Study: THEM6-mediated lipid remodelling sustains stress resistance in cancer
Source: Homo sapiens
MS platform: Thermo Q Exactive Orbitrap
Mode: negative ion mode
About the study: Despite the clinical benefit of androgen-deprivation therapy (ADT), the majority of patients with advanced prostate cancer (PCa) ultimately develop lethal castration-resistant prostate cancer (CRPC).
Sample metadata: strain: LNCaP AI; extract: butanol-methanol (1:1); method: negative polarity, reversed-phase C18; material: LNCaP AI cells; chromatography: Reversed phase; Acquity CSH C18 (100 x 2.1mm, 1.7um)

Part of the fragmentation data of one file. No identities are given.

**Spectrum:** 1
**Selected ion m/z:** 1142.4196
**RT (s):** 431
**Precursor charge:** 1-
| m/z | Intensity |
| ---: | ---: |
| 532.1494 | 12 |
| 390.8839 | 10 |
| 368.8504 | 10 |
| 314.9071 | 13 |
| 260.9963 | 10 |
| 216.9282 | 100 |
| 198.9187 | 36 |
| 176.9357 | 10 |
| 96.9694 | 18 |
END

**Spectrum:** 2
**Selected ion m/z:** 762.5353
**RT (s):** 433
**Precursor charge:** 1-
| m/z | Intensity |
| ---: | ---: |
| 430.3407 | 11 |
| 362.3398 | 12 |
| 329.2473 | 38 |
| 301.0818 | 11 |
| 267.2335 | 76 |
| 253.2172 | 100 |
| 243.1991 | 11 |
| 241.2173 | 53 |
| 227.2024 | 45 |
| 98.0900 | 9 |
| 96.9694 | 13 |
| 78.8942 | 9 |
| 60.9231 | 9 |
END

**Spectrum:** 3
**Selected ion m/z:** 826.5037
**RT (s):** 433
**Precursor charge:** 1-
| m/z | Intensity |
| ---: | ---: |
| 773.1489 | 8 |
| 575.4944 | 6 |
| 332.2709 | 6 |
| 300.8257 | 6 |
| 275.7669 | 6 |
| 173.9373 | 6 |
| 155.0961 | 7 |
| 101.9283 | 7 |
| 96.9696 | 100 |
| 89.0429 | 5 |
| 78.9589 | 24 |
END

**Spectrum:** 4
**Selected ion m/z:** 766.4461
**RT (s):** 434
| m/z | Intensity |
| ---: | ---: |
| 668.4669 | 22 |
| 563.7377 | 7 |
| 472.8120 | 6 |
| 436.7901 | 8 |
| 380.2189 | 8 |
| 375.2303 | 9 |
| 305.2495 | 100 |
| 175.0065 | 6 |
| 99.0495 | 5 |
END

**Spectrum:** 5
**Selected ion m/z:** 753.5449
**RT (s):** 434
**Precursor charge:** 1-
| m/z | Intensity |
| ---: | ---: |
| 666.5126 | 20 |
| 504.1894 | 11 |
| 480.4710 | 10 |
| 423.0641 | 10 |
| 377.2106 | 36 |
| 288.2927 | 14 |
| 241.2172 | 100 |
| 152.9960 | 68 |
| 78.9586 | 16 |
END

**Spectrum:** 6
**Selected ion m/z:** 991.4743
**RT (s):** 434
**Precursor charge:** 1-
| m/z | Intensity |
| ---: | ---: |
| 893.4982 | 5 |
| 856.8094 | 5 |
| 773.5339 | 40 |
| 771.4054 | 4 |
| 377.7495 | 5 |
| 281.2490 | 100 |
| 272.1242 | 4 |
| 269.0589 | 4 |
| 214.0460 | 3 |
END

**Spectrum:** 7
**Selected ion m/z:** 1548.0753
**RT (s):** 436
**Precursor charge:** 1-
| m/z | Intensity |
| ---: | ---: |
| 1476.3387 | 4 |
| 773.5349 | 40 |
| 693.3231 | 3 |
| 295.4895 | 3 |
| 282.2528 | 4 |
| 281.2487 | 100 |
| 259.3407 | 2 |
| 161.6495 | 2 |
| 158.2771 | 2 |
END

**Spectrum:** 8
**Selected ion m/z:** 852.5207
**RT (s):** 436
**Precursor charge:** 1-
| m/z | Intensity |
| ---: | ---: |
| 360.8237 | 6 |
| 343.0283 | 6 |
| 194.9445 | 5 |
| 96.9696 | 100 |
| 84.9235 | 5 |
| 78.9587 | 38 |
END

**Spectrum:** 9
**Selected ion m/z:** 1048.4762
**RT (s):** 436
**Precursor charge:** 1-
| m/z | Intensity |
| ---: | ---: |
| 876.1320 | 12 |
| 853.6279 | 16 |
| 635.2679 | 12 |
| 633.5610 | 12 |
| 540.7668 | 13 |
| 521.7355 | 12 |
| 244.2088 | 10 |
| 194.9460 | 46 |
| 176.9357 | 15 |
| 96.9699 | 100 |
| 78.9586 | 44 |
END

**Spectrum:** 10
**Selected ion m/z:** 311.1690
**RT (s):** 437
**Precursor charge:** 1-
| m/z | Intensity |
| ---: | ---: |
| 311.1690 | 100 |
| 269.2257 | 1 |
| 183.0120 | 3 |
END

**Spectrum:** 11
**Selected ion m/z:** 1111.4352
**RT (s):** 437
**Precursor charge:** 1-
| m/z | Intensity |
| ---: | ---: |
| 866.9576 | 9 |
| 773.5447 | 47 |
| 585.9007 | 7 |
| 582.3254 | 6 |
| 416.1169 | 6 |
| 302.9053 | 7 |
| 281.2490 | 100 |
| 208.1912 | 6 |
END

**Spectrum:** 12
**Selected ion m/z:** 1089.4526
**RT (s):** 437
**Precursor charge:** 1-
| m/z | Intensity |
| ---: | ---: |
| 1049.7113 | 6 |
| 893.4931 | 25 |
| 773.5396 | 47 |
| 569.3375 | 5 |
| 520.5966 | 7 |
| 443.7558 | 6 |
| 281.2487 | 100 |
| 250.9147 | 5 |
| 244.9951 | 6 |
| 194.2496 | 5 |
| 158.9254 | 5 |
END

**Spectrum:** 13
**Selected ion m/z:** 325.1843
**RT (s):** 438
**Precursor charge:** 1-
| m/z | Intensity |
| ---: | ---: |
| 325.1845 | 100 |
| 183.0130 | 2 |
| 107.1343 | 1 |
END

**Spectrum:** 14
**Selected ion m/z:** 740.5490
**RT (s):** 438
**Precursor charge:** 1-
| m/z | Intensity |
| ---: | ---: |
| 740.5485 | 28 |
| 289.2963 | 4 |
| 288.2929 | 100 |
| 241.2175 | 46 |
| 152.9961 | 7 |
END

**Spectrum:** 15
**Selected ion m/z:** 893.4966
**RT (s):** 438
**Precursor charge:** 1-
| m/z | Intensity |
| ---: | ---: |
| 781.0510 | 2 |
| 773.5365 | 18 |
| 538.9199 | 2 |
| 499.8359 | 2 |
| 281.2489 | 100 |
| 259.1890 | 2 |
| 126.0610 | 2 |
END

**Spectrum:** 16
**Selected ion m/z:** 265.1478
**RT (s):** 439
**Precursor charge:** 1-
| m/z | Intensity |
| ---: | ---: |
| 265.1479 | 100 |
| 216.9951 | 1 |
| 185.0352 | 1 |
| 96.9601 | 28 |
END

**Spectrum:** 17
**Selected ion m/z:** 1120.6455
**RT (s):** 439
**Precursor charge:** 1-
| m/z | Intensity |
| ---: | ---: |
| 1120.6307 | 4 |
| 1057.6399 | 4 |
| 906.7676 | 4 |
| 891.4387 | 3 |
| 575.9628 | 3 |
| 435.7780 | 3 |
| 350.1532 | 3 |
| 291.8301 | 3 |
| 172.1465 | 3 |
| 154.9901 | 3 |
| 103.8733 | 2 |
| 96.9696 | 100 |
| 86.0175 | 3 |
| 78.9587 | 41 |
END

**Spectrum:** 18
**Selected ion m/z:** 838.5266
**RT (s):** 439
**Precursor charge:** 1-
| m/z | Intensity |
| ---: | ---: |
| 741.5538 | 4 |
| 740.5485 | 51 |
| 469.2564 | 2 |
| 289.2956 | 2 |
| 288.2928 | 100 |
| 241.2176 | 46 |
| 152.9964 | 10 |
| 96.9600 | 10 |
END

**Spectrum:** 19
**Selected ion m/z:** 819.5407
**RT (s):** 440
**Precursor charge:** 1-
| m/z | Intensity |
| ---: | ---: |
| 819.5496 | 92 |
| 683.9751 | 12 |
| 403.2616 | 54 |
| 279.2339 | 14 |
| 253.2171 | 100 |
| 241.0118 | 41 |
| 106.8702 | 12 |
| 100.8767 | 11 |
| 84.9440 | 13 |
| 83.8972 | 9 |
| 78.9586 | 14 |
END

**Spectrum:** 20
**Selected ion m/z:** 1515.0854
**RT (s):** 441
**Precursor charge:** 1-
| m/z | Intensity |
| ---: | ---: |
| 1131.1381 | 6 |
| 773.5317 | 33 |
| 740.5520 | 28 |
| 387.8955 | 5 |
| 381.9482 | 5 |
| 374.1250 | 6 |
| 308.2507 | 5 |
| 288.2930 | 24 |
| 281.2484 | 100 |
| 265.3575 | 5 |
| 145.5930 | 5 |
| 124.8801 | 4 |
END

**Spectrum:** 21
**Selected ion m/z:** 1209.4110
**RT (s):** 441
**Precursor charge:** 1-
| m/z | Intensity |
| ---: | ---: |
| 1175.9133 | 13 |
| 773.5371 | 81 |
| 665.1985 | 14 |
| 656.1253 | 11 |
| 611.3901 | 12 |
| 538.2938 | 13 |
| 475.0791 | 12 |
| 344.7951 | 11 |
| 328.2393 | 12 |
| 315.7408 | 11 |
| 296.1198 | 12 |
| 281.2496 | 100 |
| 210.9172 | 15 |
| 84.9536 | 11 |
END

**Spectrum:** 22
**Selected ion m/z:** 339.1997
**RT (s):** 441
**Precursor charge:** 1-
| m/z | Intensity |
| ---: | ---: |
| 339.2000 | 100 |
| 235.2460 | 3 |
| 76.0499 | 2 |
| 62.9868 | 2 |
END

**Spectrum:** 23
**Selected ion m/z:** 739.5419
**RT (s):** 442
| m/z | Intensity |
| ---: | ---: |
| 739.5407 | 10 |
| 469.2593 | 5 |
| 288.2928 | 100 |
| 287.2867 | 34 |
| 241.2176 | 56 |
| 152.9957 | 12 |
| 78.9587 | 2 |
END

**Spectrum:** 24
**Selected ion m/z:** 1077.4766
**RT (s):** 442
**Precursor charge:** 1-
| m/z | Intensity |
| ---: | ---: |
| 859.5349 | 100 |
| 571.2927 | 7 |
| 479.7928 | 6 |
| 391.2240 | 7 |
| 305.2490 | 30 |
| 255.2357 | 14 |
| 241.0117 | 21 |
| 213.7819 | 6 |
END

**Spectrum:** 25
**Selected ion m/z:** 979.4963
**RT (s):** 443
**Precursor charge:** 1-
| m/z | Intensity |
| ---: | ---: |
| 859.5405 | 100 |
| 707.4733 | 6 |
| 446.1506 | 6 |
| 305.2494 | 38 |
| 255.2331 | 32 |
| 241.0121 | 29 |
| 152.9953 | 7 |
| 78.9589 | 8 |
END

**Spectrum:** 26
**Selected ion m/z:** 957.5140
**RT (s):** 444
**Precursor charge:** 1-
| m/z | Intensity |
| ---: | ---: |
| 859.5385 | 100 |
| 482.8361 | 8 |
| 328.2215 | 7 |
| 305.2486 | 50 |
| 255.2329 | 34 |
| 241.0116 | 32 |
| 189.0562 | 8 |
| 155.1633 | 8 |
| 152.9957 | 8 |
| 96.9604 | 8 |
| 78.9587 | 6 |
END

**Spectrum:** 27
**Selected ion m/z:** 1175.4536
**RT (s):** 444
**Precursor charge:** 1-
| m/z | Intensity |
| ---: | ---: |
| 859.5427 | 100 |
| 776.8205 | 10 |
| 541.5041 | 10 |
| 413.8843 | 8 |
| 391.2266 | 10 |
| 241.0119 | 10 |
| 196.0884 | 7 |
| 173.0082 | 8 |
| 120.0437 | 6 |
| 108.0350 | 9 |
END

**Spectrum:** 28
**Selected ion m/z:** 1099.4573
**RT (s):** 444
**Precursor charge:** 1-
| m/z | Intensity |
| ---: | ---: |
| 859.5327 | 100 |
| 707.3065 | 11 |
| 384.1805 | 13 |
| 305.2490 | 16 |
| 259.7727 | 10 |
| 257.1878 | 12 |
| 255.2342 | 11 |
| 156.8125 | 10 |
END

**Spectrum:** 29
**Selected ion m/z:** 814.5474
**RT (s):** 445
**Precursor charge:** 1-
| m/z | Intensity |
| ---: | ---: |
| 529.7650 | 2 |
| 197.2073 | 2 |
| 96.9696 | 100 |
| 78.9587 | 28 |
END

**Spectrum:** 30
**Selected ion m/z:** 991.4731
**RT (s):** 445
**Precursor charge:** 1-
| m/z | Intensity |
| ---: | ---: |
| 946.8853 | 6 |
| 773.5383 | 47 |
| 597.4051 | 6 |
| 379.0370 | 6 |
| 281.2487 | 100 |
| 188.8669 | 6 |
| 164.9471 | 5 |
| 141.9010 | 5 |
| 90.9169 | 7 |
END

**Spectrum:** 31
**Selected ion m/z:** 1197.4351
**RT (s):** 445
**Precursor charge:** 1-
| m/z | Intensity |
| ---: | ---: |
| 1051.2954 | 16 |
| 859.5326 | 100 |
| 696.6694 | 13 |
| 662.5212 | 16 |
| 621.0874 | 15 |
| 351.7322 | 15 |
| 305.2482 | 15 |
| 255.2329 | 20 |
| 142.8799 | 11 |
| 91.0063 | 13 |
END

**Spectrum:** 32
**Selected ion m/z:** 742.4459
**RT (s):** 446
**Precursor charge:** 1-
| m/z | Intensity |
| ---: | ---: |
| 644.4722 | 33 |
| 582.0043 | 4 |
| 547.0583 | 5 |
| 460.2493 | 6 |
| 380.2225 | 5 |
| 375.2308 | 10 |
| 281.2486 | 100 |
| 210.7574 | 4 |
| 161.8092 | 4 |
| 140.1572 | 4 |
END

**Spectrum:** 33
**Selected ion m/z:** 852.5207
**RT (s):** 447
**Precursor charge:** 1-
| m/z | Intensity |
| ---: | ---: |
| 694.1620 | 8 |
| 660.7718 | 8 |
| 96.9696 | 100 |
| 78.9587 | 38 |
| 75.1075 | 6 |
| 73.9921 | 6 |
END

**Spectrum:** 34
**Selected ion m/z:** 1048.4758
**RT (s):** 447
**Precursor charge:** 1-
| m/z | Intensity |
| ---: | ---: |
| 854.2495 | 20 |
| 466.4307 | 15 |
| 388.9435 | 15 |
| 354.2986 | 14 |
| 289.2331 | 13 |
| 284.1392 | 15 |
| 194.9464 | 24 |
| 118.1440 | 13 |
| 96.9696 | 100 |
| 78.9586 | 27 |
END

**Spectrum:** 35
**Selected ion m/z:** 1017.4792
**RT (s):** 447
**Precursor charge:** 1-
| m/z | Intensity |
| ---: | ---: |
| 799.5526 | 8 |
| 703.3670 | 3 |
| 523.4227 | 2 |
| 457.3881 | 2 |
| 407.6952 | 3 |
| 380.2712 | 2 |
| 314.9062 | 3 |
| 307.2651 | 9 |
| 281.2496 | 3 |
| 216.9285 | 100 |
| 198.9181 | 80 |
| 96.9696 | 47 |
| 78.9586 | 16 |
END

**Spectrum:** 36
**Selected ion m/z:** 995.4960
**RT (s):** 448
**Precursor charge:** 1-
| m/z | Intensity |
| ---: | ---: |
| 799.5411 | 43 |
| 687.5461 | 16 |
| 194.9465 | 11 |
| 176.9359 | 11 |
| 96.9696 | 100 |
| 78.9588 | 31 |
END

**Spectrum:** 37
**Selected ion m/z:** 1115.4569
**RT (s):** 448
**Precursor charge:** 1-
| m/z | Intensity |
| ---: | ---: |
| 799.5468 | 2 |
| 314.9064 | 12 |
| 216.9285 | 100 |
| 198.9181 | 62 |
| 96.9695 | 33 |
| 78.9587 | 16 |
END

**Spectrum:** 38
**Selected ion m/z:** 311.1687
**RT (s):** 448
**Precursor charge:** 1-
| m/z | Intensity |
| ---: | ---: |
| 311.1691 | 100 |
| 290.1434 | 1 |
| 183.0121 | 4 |
| 149.0984 | 1 |
| 146.9637 | 1 |
| 121.8813 | 1 |
| 81.8827 | 1 |
| 59.0067 | 1 |
END

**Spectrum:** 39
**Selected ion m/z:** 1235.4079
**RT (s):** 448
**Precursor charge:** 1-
| m/z | Intensity |
| ---: | ---: |
| 827.3842 | 6 |
| 799.5436 | 10 |
| 349.9851 | 5 |
| 336.8876 | 74 |
| 318.8765 | 100 |
| 300.8664 | 80 |
| 300.8147 | 5 |
| 279.7408 | 5 |
| 216.9286 | 27 |
| 198.9179 | 18 |
| 96.9695 | 9 |
END

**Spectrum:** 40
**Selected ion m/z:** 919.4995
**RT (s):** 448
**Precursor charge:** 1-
| m/z | Intensity |
| ---: | ---: |
| 654.4878 | 2 |
| 216.9285 | 78 |
| 198.9181 | 100 |
| 96.9696 | 77 |
| 80.1104 | 2 |
| 78.9588 | 23 |
END

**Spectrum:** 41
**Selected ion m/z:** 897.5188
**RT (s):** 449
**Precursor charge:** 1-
| m/z | Intensity |
| ---: | ---: |
| 799.5440 | 22 |
| 687.5465 | 13 |
| 307.2646 | 16 |
| 281.2486 | 15 |
| 194.9465 | 6 |
| 176.9361 | 8 |
| 96.9696 | 100 |
| 78.9587 | 20 |
END

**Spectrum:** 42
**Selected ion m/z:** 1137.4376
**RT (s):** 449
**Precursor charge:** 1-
| m/z | Intensity |
| ---: | ---: |
| 876.6049 | 8 |
| 804.5254 | 9 |
| 509.2852 | 9 |
| 503.6892 | 8 |
| 358.3940 | 8 |
| 358.0050 | 8 |
| 336.8869 | 35 |
| 318.8768 | 100 |
| 300.8661 | 70 |
| 216.9290 | 49 |
| 198.9178 | 15 |
| 188.1399 | 7 |
| 96.9696 | 11 |
| 78.9588 | 12 |
END

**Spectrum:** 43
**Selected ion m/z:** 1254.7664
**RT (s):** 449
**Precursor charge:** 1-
| m/z | Intensity |
| ---: | ---: |
| 1163.1401 | 100 |
| 619.3586 | 81 |
| 582.6312 | 73 |
| 449.2050 | 78 |
| 223.2467 | 69 |
| 216.8764 | 72 |
| 208.7566 | 72 |
| 95.1069 | 62 |
| 90.9725 | 60 |
END

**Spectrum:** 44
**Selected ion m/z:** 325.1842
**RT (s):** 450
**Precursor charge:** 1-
| m/z | Intensity |
| ---: | ---: |
| 325.1845 | 100 |
| 184.7745 | 1 |
| 183.0125 | 2 |
| 132.9995 | 1 |
END

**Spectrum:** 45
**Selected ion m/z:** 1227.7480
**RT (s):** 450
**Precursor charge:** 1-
| m/z | Intensity |
| ---: | ---: |
| 1077.8481 | 20 |
| 969.6139 | 100 |
| 924.5173 | 19 |
| 915.6033 | 92 |
| 751.4432 | 23 |
| 277.1822 | 23 |
| 227.1577 | 15 |
| 221.1541 | 67 |
END

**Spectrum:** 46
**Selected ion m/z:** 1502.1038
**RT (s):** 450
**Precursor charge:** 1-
| m/z | Intensity |
| ---: | ---: |
| 1464.5653 | 7 |
| 799.5413 | 100 |
| 687.5466 | 80 |
| 574.9430 | 5 |
| 388.8702 | 5 |
| 375.7870 | 5 |
| 281.2503 | 8 |
| 217.5090 | 6 |
| 211.3851 | 5 |
| 189.5479 | 5 |
| 113.0602 | 6 |
| 110.5572 | 5 |
END

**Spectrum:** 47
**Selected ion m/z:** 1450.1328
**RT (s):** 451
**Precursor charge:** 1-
| m/z | Intensity |
| ---: | ---: |
| 687.5467 | 100 |
| 168.0435 | 14 |
END

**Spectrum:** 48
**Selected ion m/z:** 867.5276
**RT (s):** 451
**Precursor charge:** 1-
| m/z | Intensity |
| ---: | ---: |
| 800.7782 | 3 |
| 589.4568 | 3 |
| 444.1176 | 3 |
| 391.2281 | 3 |
| 263.7371 | 3 |
| 263.0581 | 3 |
| 164.9573 | 61 |
| 137.0599 | 3 |
| 126.9564 | 3 |
| 96.9696 | 100 |
| 91.0084 | 3 |
| 83.9278 | 3 |
| 79.0695 | 3 |
| 78.9587 | 13 |
END

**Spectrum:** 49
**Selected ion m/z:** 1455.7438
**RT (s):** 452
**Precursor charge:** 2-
| m/z | Intensity |
| ---: | ---: |
| 886.3306 | 32 |
| 800.5454 | 39 |
| 799.5428 | 100 |
| 392.2527 | 24 |
| 369.1468 | 25 |
| 324.7993 | 23 |
| 216.9286 | 57 |
END

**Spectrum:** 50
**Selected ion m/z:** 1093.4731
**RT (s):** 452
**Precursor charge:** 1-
| m/z | Intensity |
| ---: | ---: |
| 820.5453 | 14 |
| 799.5397 | 100 |
| 704.3059 | 12 |
| 540.4674 | 13 |
| 314.9975 | 11 |
| 247.1443 | 13 |
| 240.1494 | 11 |
| 194.9470 | 14 |
| 176.9360 | 15 |
| 169.1489 | 10 |
| 96.9699 | 100 |
| 78.9586 | 23 |
END

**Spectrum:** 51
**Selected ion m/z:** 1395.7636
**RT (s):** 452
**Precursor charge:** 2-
| m/z | Intensity |
| ---: | ---: |
| 2268.2988 | 8 |
| 2148.4077 | 7 |
| 889.3201 | 6 |
| 800.5422 | 23 |
| 799.5421 | 100 |
| 687.5548 | 6 |
| 549.5082 | 6 |
| 540.3633 | 5 |
| 439.9911 | 5 |
| 426.1645 | 6 |
| 303.0867 | 4 |
| 254.9743 | 4 |
| 209.6203 | 4 |
| 194.9462 | 30 |
END

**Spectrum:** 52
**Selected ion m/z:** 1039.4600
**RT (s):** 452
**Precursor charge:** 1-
| m/z | Intensity |
| ---: | ---: |
| 703.8648 | 13 |
| 481.4722 | 16 |
| 336.8875 | 19 |
| 318.8750 | 79 |
| 300.8671 | 100 |
| 253.0823 | 11 |
| 216.9288 | 26 |
| 198.9171 | 18 |
| 96.9695 | 26 |
| 90.9741 | 11 |
| 87.8910 | 10 |
| 78.9586 | 11 |
END

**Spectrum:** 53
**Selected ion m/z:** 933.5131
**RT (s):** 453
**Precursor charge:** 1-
| m/z | Intensity |
| ---: | ---: |
| 835.5362 | 100 |
| 723.6267 | 7 |
| 551.0365 | 6 |
| 509.8332 | 6 |
| 364.4273 | 7 |
| 281.2485 | 38 |
| 255.2327 | 38 |
| 242.9730 | 6 |
| 241.0118 | 29 |
| 96.9601 | 24 |
| 87.8883 | 6 |
| 85.8743 | 5 |
END

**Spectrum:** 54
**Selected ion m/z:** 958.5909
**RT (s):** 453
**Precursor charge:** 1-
| m/z | Intensity |
| ---: | ---: |
| 420.8486 | 2 |
| 397.1690 | 2 |
| 249.0611 | 2 |
| 231.8870 | 2 |
| 96.9696 | 100 |
| 78.9588 | 29 |
END

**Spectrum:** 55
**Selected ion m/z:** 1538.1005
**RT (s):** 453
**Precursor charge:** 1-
| m/z | Intensity |
| ---: | ---: |
| 1384.2883 | 6 |
| 835.5371 | 100 |
| 374.9381 | 6 |
| 283.2639 | 7 |
| 281.2497 | 10 |
| 254.9277 | 6 |
| 241.0127 | 11 |
| 185.5296 | 5 |
| 176.0900 | 5 |
| 174.2143 | 5 |
END

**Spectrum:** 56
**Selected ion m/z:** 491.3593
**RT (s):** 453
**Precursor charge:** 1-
| m/z | Intensity |
| ---: | ---: |
| 473.1878 | 100 |
| 287.4797 | 23 |
| 191.9687 | 17 |
| 91.3246 | 80 |
| 74.2891 | 18 |
| 55.7877 | 17 |
| 54.3956 | 15 |
| 52.0465 | 12 |
END

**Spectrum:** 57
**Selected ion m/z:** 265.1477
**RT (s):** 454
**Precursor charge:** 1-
| m/z | Intensity |
| ---: | ---: |
| 265.1480 | 100 |
| 208.7652 | 2 |
| 106.8981 | 2 |
| 102.9336 | 2 |
| 96.9601 | 29 |
| 96.1107 | 2 |
| 87.8833 | 2 |
END

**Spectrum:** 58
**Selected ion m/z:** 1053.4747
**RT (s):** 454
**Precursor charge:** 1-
| m/z | Intensity |
| ---: | ---: |
| 935.7367 | 7 |
| 835.5403 | 100 |
| 777.4982 | 5 |
| 328.3025 | 5 |
| 304.1022 | 5 |
| 281.2489 | 8 |
| 255.2329 | 7 |
| 241.0123 | 12 |
| 163.0936 | 5 |
| 87.8819 | 5 |
END

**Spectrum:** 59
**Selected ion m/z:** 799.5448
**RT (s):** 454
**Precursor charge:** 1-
| m/z | Intensity |
| ---: | ---: |
| 799.5512 | 17 |
| 687.5464 | 8 |
| 309.2801 | 5 |
| 308.2678 | 4 |
| 307.2646 | 90 |
| 282.2518 | 3 |
| 281.2488 | 92 |
| 279.2334 | 5 |
| 168.0433 | 3 |
| 152.9958 | 4 |
| 96.9696 | 100 |
| 78.9587 | 27 |
END

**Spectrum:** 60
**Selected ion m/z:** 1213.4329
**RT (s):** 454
| m/z | Intensity |
| ---: | ---: |
| 547.8627 | 5 |
| 490.5385 | 6 |
| 453.8439 | 5 |
| 450.7410 | 5 |
| 314.9038 | 8 |
| 216.9286 | 100 |
| 198.9177 | 43 |
| 188.0798 | 4 |
| 96.9696 | 26 |
END

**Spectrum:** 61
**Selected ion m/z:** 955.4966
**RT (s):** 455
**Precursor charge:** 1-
| m/z | Intensity |
| ---: | ---: |
| 835.5376 | 100 |
| 534.2119 | 7 |
| 410.9559 | 7 |
| 391.2242 | 7 |
| 368.3591 | 6 |
| 283.2645 | 15 |
| 281.2484 | 13 |
| 255.2332 | 32 |
| 253.2175 | 8 |
| 241.0120 | 35 |
| 152.9960 | 9 |
END

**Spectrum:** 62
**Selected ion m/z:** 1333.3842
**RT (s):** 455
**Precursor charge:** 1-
| m/z | Intensity |
| ---: | ---: |
| 336.8885 | 100 |
| 318.8759 | 82 |
| 300.8661 | 60 |
| 216.9285 | 23 |
| 198.9173 | 16 |
| 177.9222 | 15 |
END

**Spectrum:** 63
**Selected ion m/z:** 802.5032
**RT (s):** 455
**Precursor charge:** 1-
| m/z | Intensity |
| ---: | ---: |
| 309.2720 | 4 |
| 308.2675 | 5 |
| 282.2516 | 6 |
| 281.2473 | 4 |
| 96.9696 | 100 |
| 78.9587 | 30 |
END

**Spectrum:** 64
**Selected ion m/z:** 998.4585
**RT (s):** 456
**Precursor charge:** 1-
| m/z | Intensity |
| ---: | ---: |
| 802.5025 | 13 |
| 557.4288 | 2 |
| 194.9464 | 24 |
| 176.9359 | 27 |
| 96.9696 | 100 |
| 78.9587 | 32 |
END

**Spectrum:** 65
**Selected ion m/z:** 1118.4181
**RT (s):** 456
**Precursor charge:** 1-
| m/z | Intensity |
| ---: | ---: |
| 613.3192 | 4 |
| 314.9056 | 14 |
| 216.9284 | 100 |
| 210.0270 | 3 |
| 198.9181 | 59 |
| 176.9359 | 7 |
| 96.9695 | 37 |
| 78.9587 | 16 |
END

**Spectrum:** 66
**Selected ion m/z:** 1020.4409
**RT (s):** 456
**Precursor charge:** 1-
| m/z | Intensity |
| ---: | ---: |
| 314.9083 | 5 |
| 255.9235 | 3 |
| 216.9287 | 100 |
| 198.9178 | 55 |
| 176.9356 | 4 |
| 125.9455 | 3 |
| 103.0207 | 3 |
| 96.9698 | 41 |
| 90.9714 | 3 |
| 90.9121 | 3 |
| 78.9587 | 16 |
END

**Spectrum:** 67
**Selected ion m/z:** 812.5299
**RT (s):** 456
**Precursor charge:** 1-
| m/z | Intensity |
| ---: | ---: |
| 96.9697 | 100 |
| 78.9588 | 28 |
END

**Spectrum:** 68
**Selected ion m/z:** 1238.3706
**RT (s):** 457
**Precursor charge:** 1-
| m/z | Intensity |
| ---: | ---: |
| 970.4172 | 9 |
| 670.2162 | 8 |
| 336.8876 | 81 |
| 318.8761 | 100 |
| 300.8662 | 71 |
| 216.9291 | 17 |
| 162.8920 | 7 |
| 96.9695 | 8 |
END

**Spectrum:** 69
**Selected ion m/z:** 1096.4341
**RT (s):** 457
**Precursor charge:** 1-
| m/z | Intensity |
| ---: | ---: |
| 1022.8987 | 6 |
| 839.6840 | 7 |
| 802.5019 | 28 |
| 386.4004 | 5 |
| 194.9462 | 37 |
| 178.9708 | 5 |
| 176.9361 | 35 |
| 135.1202 | 5 |
| 103.9565 | 5 |
| 96.9697 | 100 |
| 87.8840 | 5 |
| 84.0490 | 5 |
| 78.9587 | 30 |
END

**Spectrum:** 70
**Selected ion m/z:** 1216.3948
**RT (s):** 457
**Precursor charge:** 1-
| m/z | Intensity |
| ---: | ---: |
| 1213.6765 | 6 |
| 1080.2302 | 6 |
| 802.0648 | 6 |
| 314.9061 | 30 |
| 303.2410 | 5 |
| 216.9283 | 100 |
| 198.9182 | 32 |
| 103.0338 | 5 |
| 102.0078 | 5 |
| 96.9697 | 18 |
| 89.0643 | 5 |
END

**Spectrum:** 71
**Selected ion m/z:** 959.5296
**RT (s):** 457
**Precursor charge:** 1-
| m/z | Intensity |
| ---: | ---: |
| 861.5538 | 100 |
| 281.2482 | 98 |
| 241.0125 | 19 |
| 106.0904 | 12 |
| 96.9697 | 64 |
| 96.9602 | 25 |
| 78.9590 | 14 |
END

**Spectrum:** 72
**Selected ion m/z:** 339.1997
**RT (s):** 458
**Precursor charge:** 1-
| m/z | Intensity |
| ---: | ---: |
| 339.2003 | 100 |
| 172.2335 | 2 |
| 154.5793 | 2 |
| 137.7977 | 2 |
| 131.4350 | 2 |
| 97.0366 | 2 |
| 80.1958 | 2 |
| 79.5693 | 2 |
| 71.2369 | 2 |
| 59.1618 | 2 |
| 52.1804 | 2 |
END

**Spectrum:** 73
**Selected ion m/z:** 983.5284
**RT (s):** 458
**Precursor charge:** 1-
| m/z | Intensity |
| ---: | ---: |
| 885.5523 | 100 |
| 530.8259 | 9 |
| 303.2337 | 36 |
| 283.2645 | 41 |
| 265.2710 | 10 |
| 253.9655 | 9 |
| 241.0129 | 20 |
| 124.1127 | 9 |
| 96.9602 | 38 |
END

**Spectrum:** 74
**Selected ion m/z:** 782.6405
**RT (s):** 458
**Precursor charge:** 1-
| m/z | Intensity |
| ---: | ---: |
| 766.5724 | 3 |
| 723.6193 | 4 |
| 722.6193 | 100 |
| 181.7883 | 2 |
| 169.9488 | 3 |
| 168.0433 | 60 |
| 158.8776 | 2 |
| 147.9714 | 3 |
| 78.9587 | 28 |
| 69.0097 | 2 |
END

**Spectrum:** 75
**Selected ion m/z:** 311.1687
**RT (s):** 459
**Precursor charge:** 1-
| m/z | Intensity |
| ---: | ---: |
| 311.1690 | 100 |
| 183.0121 | 2 |
| 161.0327 | 1 |
| 116.8885 | 1 |
| 113.0605 | 1 |
| 79.9573 | 1 |
| 63.8847 | 1 |
END

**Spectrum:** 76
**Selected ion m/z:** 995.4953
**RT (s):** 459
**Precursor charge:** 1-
| m/z | Intensity |
| ---: | ---: |
| 975.5545 | 10 |
| 799.5379 | 65 |
| 687.5441 | 11 |
| 611.3386 | 11 |
| 512.6964 | 10 |
| 416.1983 | 11 |
| 413.3808 | 9 |
| 142.9868 | 7 |
| 96.9696 | 100 |
| 78.9589 | 13 |
END

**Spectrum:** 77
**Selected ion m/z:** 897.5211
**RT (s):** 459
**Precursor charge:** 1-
| m/z | Intensity |
| ---: | ---: |
| 799.5515 | 50 |
| 687.5474 | 18 |
| 535.4957 | 5 |
| 427.1580 | 4 |
| 307.2642 | 79 |
| 281.2491 | 71 |
| 279.2309 | 6 |
| 229.2108 | 4 |
| 176.9369 | 6 |
| 152.9956 | 6 |
| 96.9696 | 100 |
| 96.9603 | 28 |
| 91.0639 | 4 |
| 78.9587 | 26 |
END

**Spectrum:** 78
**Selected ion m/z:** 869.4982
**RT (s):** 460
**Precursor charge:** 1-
| m/z | Intensity |
| ---: | ---: |
| 771.5227 | 55 |
| 518.2379 | 3 |
| 517.3993 | 3 |
| 483.2700 | 3 |
| 308.8828 | 3 |
| 305.2489 | 100 |
| 255.2326 | 39 |
| 189.1324 | 3 |
| 157.8244 | 3 |
| 96.9599 | 15 |
END

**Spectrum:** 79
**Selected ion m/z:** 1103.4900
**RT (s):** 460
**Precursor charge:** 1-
| m/z | Intensity |
| ---: | ---: |
| 983.0704 | 8 |
| 885.5542 | 100 |
| 538.0382 | 5 |
| 419.2552 | 5 |
| 328.8310 | 5 |
| 303.2331 | 21 |
| 283.2643 | 18 |
| 245.7424 | 5 |
| 241.0115 | 18 |
| 218.1944 | 5 |
| 152.9943 | 4 |
| 151.0595 | 4 |
END

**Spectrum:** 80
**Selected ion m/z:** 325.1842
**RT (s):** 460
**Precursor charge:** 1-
| m/z | Intensity |
| ---: | ---: |
| 325.1846 | 100 |
| 249.7307 | 1 |
| 243.7657 | 1 |
| 183.0131 | 1 |
| 162.2045 | 1 |
| 130.0456 | 1 |
END

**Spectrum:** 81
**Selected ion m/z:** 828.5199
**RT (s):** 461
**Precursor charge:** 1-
| m/z | Intensity |
| ---: | ---: |
| 281.2487 | 2 |
| 96.9696 | 100 |
| 78.9587 | 28 |
END

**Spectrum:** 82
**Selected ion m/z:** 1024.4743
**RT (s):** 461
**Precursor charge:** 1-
| m/z | Intensity |
| ---: | ---: |
| 917.9626 | 3 |
| 828.5184 | 16 |
| 687.3351 | 3 |
| 495.5300 | 2 |
| 384.3132 | 2 |
| 345.2611 | 2 |
| 296.8957 | 2 |
| 194.9463 | 23 |
| 176.9357 | 26 |
| 96.9696 | 100 |
| 78.9587 | 29 |
END

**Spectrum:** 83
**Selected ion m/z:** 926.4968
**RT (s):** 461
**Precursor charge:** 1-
| m/z | Intensity |
| ---: | ---: |
| 194.9467 | 13 |
| 176.9364 | 16 |
| 96.9697 | 100 |
| 78.9588 | 23 |
END

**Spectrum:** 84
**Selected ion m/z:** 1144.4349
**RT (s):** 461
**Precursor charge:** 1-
| m/z | Intensity |
| ---: | ---: |
| 1000.9481 | 3 |
| 968.3692 | 3 |
| 841.4695 | 3 |
| 314.9052 | 19 |
| 296.8940 | 3 |
| 216.9497 | 5 |
| 216.9286 | 100 |
| 216.9084 | 4 |
| 198.9181 | 47 |
| 194.9467 | 9 |
| 176.9366 | 4 |
| 96.9695 | 35 |
END

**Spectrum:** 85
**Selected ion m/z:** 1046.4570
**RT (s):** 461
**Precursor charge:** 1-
| m/z | Intensity |
| ---: | ---: |
| 771.2037 | 3 |
| 625.2014 | 4 |
| 403.0374 | 3 |
| 314.9076 | 3 |
| 247.2859 | 4 |
| 216.9286 | 100 |
| 198.9179 | 64 |
| 189.1721 | 3 |
| 96.9696 | 41 |
| 78.9587 | 21 |
END

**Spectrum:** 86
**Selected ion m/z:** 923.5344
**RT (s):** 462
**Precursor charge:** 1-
| m/z | Intensity |
| ---: | ---: |
| 825.5632 | 24 |
| 463.0333 | 7 |
| 307.2644 | 40 |
| 302.1105 | 6 |
| 242.2618 | 5 |
| 153.9026 | 6 |
| 96.9696 | 100 |
| 96.9602 | 13 |
| 90.8783 | 6 |
| 78.9587 | 12 |
END

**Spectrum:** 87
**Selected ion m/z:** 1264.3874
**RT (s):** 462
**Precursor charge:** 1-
| m/z | Intensity |
| ---: | ---: |
| 1194.9703 | 9 |
| 444.2193 | 10 |
| 355.3364 | 6 |
| 336.8879 | 87 |
| 318.8761 | 100 |
| 300.8668 | 96 |
| 216.9283 | 50 |
| 198.9181 | 15 |
| 148.0296 | 7 |
| 119.8817 | 8 |
| 96.9698 | 16 |
END

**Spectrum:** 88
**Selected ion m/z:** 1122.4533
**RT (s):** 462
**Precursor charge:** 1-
| m/z | Intensity |
| ---: | ---: |
| 828.5128 | 33 |
| 374.9709 | 5 |
| 345.2698 | 4 |
| 333.1676 | 4 |
| 230.9692 | 4 |
| 194.9468 | 40 |
| 184.0289 | 4 |
| 176.9363 | 37 |
| 154.1872 | 5 |
| 96.9696 | 100 |
| 90.9659 | 5 |
| 79.9673 | 4 |
| 78.9589 | 31 |
END

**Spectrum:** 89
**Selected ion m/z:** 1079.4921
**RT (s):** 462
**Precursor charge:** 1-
| m/z | Intensity |
| ---: | ---: |
| 905.1231 | 11 |
| 861.5508 | 100 |
| 594.3799 | 12 |
| 281.2480 | 15 |
END

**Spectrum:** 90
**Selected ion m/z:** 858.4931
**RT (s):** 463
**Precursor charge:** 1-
| m/z | Intensity |
| ---: | ---: |
| 760.5123 | 25 |
| 673.4845 | 70 |
| 511.7828 | 4 |
| 428.2986 | 4 |
| 417.2408 | 13 |
| 409.2365 | 27 |
| 391.2264 | 44 |
| 283.2650 | 5 |
| 281.2491 | 48 |
| 255.2332 | 100 |
| 253.2170 | 4 |
| 152.9961 | 48 |
| 96.9694 | 5 |
| 78.9586 | 23 |
END

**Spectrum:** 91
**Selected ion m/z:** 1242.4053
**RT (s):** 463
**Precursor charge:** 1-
| m/z | Intensity |
| ---: | ---: |
| 1172.0190 | 3 |
| 586.1804 | 4 |
| 464.8858 | 3 |
| 314.9059 | 19 |
| 216.9286 | 100 |
| 198.9180 | 45 |
| 194.9467 | 4 |
| 176.9364 | 12 |
| 110.0119 | 3 |
| 96.9695 | 24 |
END
